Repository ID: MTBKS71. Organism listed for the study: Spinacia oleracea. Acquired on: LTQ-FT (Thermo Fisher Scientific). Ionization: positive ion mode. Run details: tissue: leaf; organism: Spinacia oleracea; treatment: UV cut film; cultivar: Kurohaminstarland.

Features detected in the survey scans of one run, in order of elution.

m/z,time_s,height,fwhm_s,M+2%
614.303,2620,7.6e3,17,-
789.807,2622,1.1e4,17,-
552.862,2624,1.2e4,18,-
614.294,2628,1.2e4,22,-
551.353,2631,1.8e4,240,-
425.278,2631,7.6e3,16,-
614.258,2635,1.1e4,11,-
552.834,2635,9.0e3,12,-
517.338,2637,1.1e4,11,-
534.365,2637,1.0e4,11,-
614.268,2640,1.3e4,35,-
691.053,2640,1.3e4,29,-
394.890,2640,8.5e3,22,-
921.393,2640,8.4e3,14,-
502.586,2640,7.6e3,23,-
1105.662,2645,8.8e3,14,-
863.567,2645,7.5e3,77,-
308.001,2647,1.6e4,15,-
614.296,2647,1.3e4,15,-
502.612,2647,8.4e3,11,-
236.184,2651,2.0e4,29,-
614.283,2653,1.5e4,9,-
552.856,2653,1.1e4,9,-
502.597,2653,8.8e3,7,-
425.273,2653,8.5e3,20,-
552.865,2656,1.3e4,30,-
460.722,2656,9.0e3,24,-
309.998,2662,1.6e4,95,-
789.767,2662,1.1e4,13,-
1105.655,2662,7.4e3,17,-
236.184,2666,2.1e4,26,-
308.001,2668,1.7e4,20,-
614.290,2668,1.5e4,9,-
691.076,2668,1.5e4,19,-
425.284,2668,1.0e4,7,-
502.605,2668,1.0e4,9,-
614.277,2671,1.5e4,22,-
789.775,2671,1.1e4,20,-
381.036,2671,1.0e4,113,-
502.593,2671,9.4e3,22,-
